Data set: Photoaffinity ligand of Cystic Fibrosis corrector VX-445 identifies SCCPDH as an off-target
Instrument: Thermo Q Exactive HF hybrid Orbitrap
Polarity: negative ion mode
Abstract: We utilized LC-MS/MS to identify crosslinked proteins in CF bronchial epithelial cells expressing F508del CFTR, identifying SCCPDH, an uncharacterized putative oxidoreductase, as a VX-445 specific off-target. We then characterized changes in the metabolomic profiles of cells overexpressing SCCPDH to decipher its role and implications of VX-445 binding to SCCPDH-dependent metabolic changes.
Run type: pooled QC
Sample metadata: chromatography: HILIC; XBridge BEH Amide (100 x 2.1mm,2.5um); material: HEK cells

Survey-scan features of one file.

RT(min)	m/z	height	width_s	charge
8.59	889.879	2.6e4	7	-
8.60	444.820	8.5e4	14	-
8.60	671.945	5.6e4	9	-
8.60	378.013	4.9e4	13	-
8.60	791.904	3.6e4	9	-
8.60	198.917	3.3e4	35	-
8.61	158.925	1.8e5	7	-
8.61	488.877	1.3e5	6	-
8.61	510.860	1.1e5	11	-
8.61	196.894	6.0e4	24	-
8.61	706.814	3.5e4	6	-
8.61	804.792	2.6e4	5	-
8.62	261.073	2.1e5	8	1
8.62	573.967	1.1e5	10	-
8.62	608.837	6.4e4	9	-
8.62	259.022	5.8e4	7	-
8.62	586.855	5.2e4	5	-
8.62	268.983	4.2e4	11	-
8.62	769.922	3.6e4	7	-
8.62	418.040	2.8e4	15	-
8.62	294.928	2.8e4	8	-
8.63	346.843	3.0e4	19	-
8.66	314.906	1.7e5	17	-
8.66	630.820	3.8e4	13	-
8.66	260.089	2.8e4	13	-
8.67	532.843	4.6e4	17	-
8.68	347.040	2.3e5	7	1
8.68	112.985	2.1e5	7	-
8.68	445.017	8.8e4	7	1
8.72	216.928	1.1e5	35	-
8.72	411.021	9.6e4	6	1
8.72	152.002	4.0e4	6	-
8.72	564.779	3.2e4	18	-
8.73	313.044	2.1e5	6	1
8.76	275.089	5.8e4	6	1
8.77	434.865	3.7e4	29	-
8.78	112.985	2.3e5	5	1
8.78	326.989	8.5e4	7	1
8.78	211.001	4.0e4	11	-
8.81	219.062	5.4e4	6	-
8.83	133.013	2.1e5	13	-
8.83	289.982	2.6e4	5	-
8.83	318.077	2.6e4	5	-
8.84	291.943	1.2e5	5	1
8.88	246.073	7.5e4	6	1
8.89	426.012	5.4e4	5	-
8.90	164.956	5.4e4	86	-
8.92	321.130	1.1e5	6	1
8.93	133.013	2.1e5	12	-
8.93	419.108	4.5e4	6	1
8.93	253.050	3.9e4	5	-
8.94	187.120	3.2e4	5	-
8.95	174.040	7.0e4	9	-
8.97	273.038	6.9e4	13	-
9.00	398.026	8.3e4	8	-
9.04	405.092	2.1e5	5	1
9.10	274.021	3.0e4	8	-
9.11	131.082	1.7e5	2	-
9.11	90.010	6.1e4	276	-
9.11	95.025	3.3e4	125	-
9.12	489.018	2.6e4	7	-
9.12	271.081	3.2e4	6	-
9.13	241.092	2.9e4	6	-
9.13	131.082	2.3e5	4	1
9.13	252.039	6.7e4	8	-
9.13	467.035	3.2e4	7	-
9.14	93.046	3.7e4	7	-
9.14	391.040	3.1e4	6	-
9.14	267.072	2.8e4	26	-
9.16	106.041	5.8e4	4	-
9.17	229.046	5.8e4	6	-
9.17	247.057	1.6e5	6	1
9.18	210.028	6.4e4	10	-
9.19	280.104	3.5e4	6	-
9.19	450.173	8.2e4	5	1
9.20	231.027	5.5e4	6	-
9.26	241.012	1.4e5	6	-
9.26	338.989	3.2e4	6	-
9.26	278.994	2.6e4	5	-
9.26	322.045	2.1e5	8	1
9.27	420.022	4.9e4	9	-
9.29	460.028	6.0e4	7	-
9.31	422.088	9.8e4	6	1
9.33	260.026	3.2e4	24	-
9.33	89.024	2.3e5	14	-
9.34	291.029	2.6e4	7	-
9.35	213.085	3.7e4	6	-
9.36	357.000	8.8e4	29	-
9.36	336.888	3.6e4	42	-
9.36	135.029	3.2e4	7	-
9.36	378.982	2.9e4	23	-
9.38	171.006	1.5e5	6	-
9.38	336.051	2.9e4	5	-
9.38	294.036	2.6e4	5	-
9.39	225.099	5.1e4	6	-
9.39	392.013	3.3e4	5	-
9.39	489.991	2.7e4	5	-
9.43	132.867	1.9e5	57	-
9.43	371.015	4.9e4	6	-
9.43	133.014	2.2e5	10	-
9.44	131.082	5.8e4	6	-
9.46	89.024	2.2e5	3	-
9.46	134.864	1.4e5	48	-
9.48	334.126	4.4e4	5	-
9.51	112.985	2.3e5	2	-
9.56	112.985	2.3e5	5	-
9.58	408.163	2.7e4	5	-
9.59	549.168	4.6e4	6	-
9.59	91.030	2.8e4	87	-
9.60	784.152	4.2e4	6	1
9.62	89.024	2.3e5	23	-
9.64	136.862	5.9e4	38	-
9.64	348.001	9.8e4	5	-
9.65	112.985	2.3e5	4	-
9.65	289.033	1.4e5	12	1
9.65	387.010	3.4e4	16	-
9.77	343.092	5.7e4	7	1
9.78	104.025	4.1e4	244	-
9.78	134.046	1.1e5	5	1
9.79	133.014	1.2e5	15	-
9.80	319.044	3.5e4	16	-
9.82	347.004	3.2e4	5	-
9.83	391.148	2.9e4	4	-
9.87	132.867	1.6e5	8	-
9.88	373.102	4.3e4	6	1
9.89	275.125	2.3e5	6	-
9.91	89.024	2.2e5	5	-
9.92	261.109	9.5e4	6	1
9.92	276.128	3.1e4	7	-
9.92	449.153	6.9e4	5	1
9.92	192.928	2.8e4	28	-
9.94	354.061	2.1e5	6	1
9.95	782.063	5.2e4	6	-
9.96	711.092	6.2e4	4	1
9.96	235.004	2.6e4	16	-
9.97	858.058	3.9e4	6	-
9.97	267.010	2.5e4	12	-
9.97	89.024	2.2e5	2	-
9.97	73.569	9.5e4	6	-
9.97	730.092	6.0e4	6	1
9.97	662.605	6.0e4	4	-
9.97	993.659	3.5e4	4	2
9.97	711.593	3.0e4	4	-
9.97	475.091	2.8e4	7	-
9.97	202.997	2.7e4	20	-
9.98	761.084	7.0e4	6	-
9.98	112.936	1.1e5	5	-
9.98	149.936	5.3e4	12	-
9.98	665.111	2.9e4	5	-
9.99	146.923	3.0e4	28	-
10.01	290.968	2.8e4	6	-
10.01	89.024	2.1e5	2	-
10.01	193.926	4.3e4	15	-
10.01	884.172	9.1e4	5	1
10.03	222.058	2.6e4	7	-
10.03	133.013	1.4e5	20	-
10.03	443.128	4.7e4	5	-
10.04	134.027	4.4e4	5	-
10.04	243.042	9.3e4	8	-
10.04	111.008	3.5e4	7	-
10.05	192.023	2.7e4	17	-
10.05	481.091	3.3e4	5	-
10.06	465.110	2.7e4	5	-
10.06	320.985	2.6e4	8	-
10.06	341.019	6.2e4	8	-
10.07	89.024	2.3e5	3	-
10.07	90.010	6.3e4	33	-
10.07	438.997	3.9e4	7	-
10.09	112.985	2.2e5	3	-
10.09	91.030	2.9e4	33	-
10.14	89.024	2.1e5	18	-
10.14	134.046	6.2e4	30	-
10.15	112.985	2.2e5	3	-
10.21	533.106	6.2e4	7	1
10.21	96.960	6.8e4	12	-
10.22	136.862	5.1e4	15	-
10.23	132.867	1.8e5	14	-
10.23	134.864	1.3e5	15	-
10.23	338.067	4.2e4	6	1
10.23	314.906	3.5e4	13	-
10.24	216.928	4.6e4	11	-
10.24	445.053	2.9e4	5	-
10.26	96.960	8.1e4	3	-
10.28	558.065	1.1e5	7	1
10.29	130.983	8.0e4	1	-
10.29	232.931	2.6e4	9	-
10.32	78.959	2.2e5	2	-
10.32	180.899	2.7e4	3	-
10.32	116.985	7.5e4	2	-
10.32	126.880	3.8e4	3	-
10.32	392.906	2.9e4	4	-
10.32	170.870	2.5e4	3	-
10.33	262.930	7.8e4	4	1
10.33	158.969	6.1e4	5	-
10.33	175.968	5.3e4	5	-
10.33	235.926	4.4e4	5	-
10.33	107.024	4.2e4	3	-
10.33	340.946	2.6e4	8	-
10.34	289.949	1.3e5	4	1
10.34	500.920	9.4e4	6	-
